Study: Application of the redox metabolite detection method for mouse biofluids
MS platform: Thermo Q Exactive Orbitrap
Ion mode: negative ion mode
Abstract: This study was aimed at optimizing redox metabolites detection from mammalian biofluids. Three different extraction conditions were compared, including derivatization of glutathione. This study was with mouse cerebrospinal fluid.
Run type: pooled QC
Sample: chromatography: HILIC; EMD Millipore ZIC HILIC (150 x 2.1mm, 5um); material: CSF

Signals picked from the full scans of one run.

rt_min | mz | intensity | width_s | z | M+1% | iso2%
13.09 | 332.063 | 5.9e4 | 4 | - | - | -
13.09 | 295.886 | 5.8e4 | 4 | - | - | -
13.09 | 275.013 | 5.2e4 | 4 | - | - | -
13.09 | 362.994 | 4.3e4 | 6 | - | - | -
13.09 | 152.037 | 4.0e4 | 70 | - | - | -
13.09 | 297.883 | 3.8e4 | 7 | - | - | -
13.12 | 89.025 | 3.3e5 | 11 | - | - | -
13.12 | 128.997 | 1.8e5 | 11 | - | - | -
13.12 | 151.041 | 1.1e5 | 100 | - | - | -
13.12 | 168.083 | 9.9e4 | 59 | - | - | -
13.16 | 188.940 | 1.4e5 | 312 | - | - | -
13.16 | 114.937 | 4.1e4 | 39 | - | - | -
13.23 | 96.978 | 8.0e4 | 20 | - | - | -
13.27 | 191.020 | 6.6e5 | 9 | 1 | 8 | -
13.27 | 260.994 | 4.9e5 | 5 | - | - | -
13.27 | 129.020 | 4.2e5 | 28 | - | - | -
13.27 | 145.015 | 4.1e5 | 9 | - | - | -
13.27 | 350.977 | 3.5e5 | 7 | - | - | -
13.27 | 87.009 | 3.2e5 | 9 | - | - | -
13.27 | 138.020 | 3.1e5 | 9 | - | - | -
13.27 | 364.992 | 2.8e5 | 4 | - | - | -
13.27 | 332.064 | 2.7e5 | 8 | - | - | -
13.27 | 416.949 | 2.3e5 | 4 | - | - | -
13.27 | 88.988 | 2.2e5 | 9 | - | - | -
13.27 | 100.986 | 2.1e5 | 31 | - | - | -
13.27 | 147.030 | 2.0e5 | 9 | - | - | -
13.27 | 105.020 | 1.7e5 | 31 | - | - | -
13.27 | 278.999 | 1.6e5 | 8 | - | - | -
13.27 | 367.053 | 1.6e5 | 5 | - | - | -
13.27 | 275.014 | 1.5e5 | 4 | - | - | -
13.27 | 113.025 | 1.2e5 | 9 | - | - | -
13.27 | 362.995 | 1.2e5 | 6 | - | - | -
13.27 | 127.004 | 1.2e5 | 24 | - | - | -
13.27 | 99.009 | 1.1e5 | 72 | - | - | -
13.27 | 166.055 | 8.5e4 | 63 | - | - | -
13.27 | 114.020 | 8.0e4 | 9 | - | - | -
13.27 | 174.018 | 5.9e4 | 9 | - | - | -
13.27 | 184.963 | 5.0e4 | 113 | - | - | -
13.27 | 229.959 | 4.8e4 | 4 | - | - | -
13.27 | 93.019 | 4.0e4 | 15 | - | - | -
